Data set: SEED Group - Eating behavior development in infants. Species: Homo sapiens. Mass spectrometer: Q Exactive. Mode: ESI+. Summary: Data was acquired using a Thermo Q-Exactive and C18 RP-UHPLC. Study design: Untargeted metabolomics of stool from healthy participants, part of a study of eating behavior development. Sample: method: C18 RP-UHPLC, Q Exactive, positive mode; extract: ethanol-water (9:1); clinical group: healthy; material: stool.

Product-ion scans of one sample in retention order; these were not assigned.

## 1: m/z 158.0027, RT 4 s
55.9348(1041) 78.9971(1061) 97.0075(4436) 106.9918(4739) 125.0023(10000) 125.9608(255) 128.9505(1218) 135.9451(553) 146.9611(612) 153.9558(324)

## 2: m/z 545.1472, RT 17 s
112.8958(75) 122.9242(286) 124.9224(165) 201.9339(164) 202.9184(143) 206.8861(155) 208.0144(85) 485.3027(1116) 486.3058(316) 545.1469(10000)

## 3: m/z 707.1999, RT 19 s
122.9244(488) 193.9980(1416) 202.9178(419) 203.9817(594) 208.0141(798) 383.0944(1731) 485.3032(2695) 486.3077(833) 491.3170(461) 707.1997(10000)

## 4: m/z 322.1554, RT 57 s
70.0653(179) 86.0964(145) 87.0441(152) 263.1352(287) 277.0951(414) 280.1754(227) 303.1405(10000) 304.1439(2883) 305.1464(179) 322.1544(1812)

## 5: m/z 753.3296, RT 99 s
333.1494(1305) 361.1434(1278) 365.1045(1495) 379.1537(10000) 380.1584(1255) 397.1640(1899) 407.1155(1371) 409.1646(9331) 427.1754(2600) 467.1364(4309)

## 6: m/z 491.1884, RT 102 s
216.0910(714) 283.1308(881) 301.1424(4746) 319.1535(10000) 331.1535(748) 343.1539(3110) 355.1536(2695) 361.1660(1049) 373.1643(2115) 445.1849(2196)

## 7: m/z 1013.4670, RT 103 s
301.1432(1298) 319.1534(2473) 343.1537(5098) 367.1531(1344) 379.1539(10000) 397.1656(1721) 409.1638(6104) 427.1744(2283) 547.2172(3987) 607.2383(7910)

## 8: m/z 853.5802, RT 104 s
301.1421(4214) 302.1461(2350) 319.1535(10000) 320.1567(5366) 343.1546(2620) 344.1583(1979) 355.1518(3130) 373.1651(2346) 445.1872(2776) 446.1899(2122)

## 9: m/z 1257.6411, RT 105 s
301.1422(3870) 319.1534(10000) 331.1533(887) 343.1539(3496) 355.1537(4314) 361.1636(1353) 373.1645(2267) 379.1534(1000) 445.1868(2974) 527.3110(1582)

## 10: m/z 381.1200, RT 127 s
178.9999(1509) 205.0155(2483) 222.0184(560) 248.0333(791) 249.0414(3413) 292.0591(656) 293.0671(2739) 307.0829(622) 337.0935(3169) 381.1203(10000)

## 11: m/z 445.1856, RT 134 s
86.0953(1210) 216.0907(885) 283.1315(1220) 292.1378(1329) 301.1425(8286) 319.1534(10000) 331.1537(916) 343.1541(2419) 355.1539(2225) 373.1643(1501)

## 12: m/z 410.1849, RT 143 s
163.0276(1744) 189.0431(1402) 207.0538(2446) 233.0694(4247) 251.0797(2054) 259.0846(721) 277.0950(2530) 321.1215(963) 365.1475(1329) 410.1847(10000)
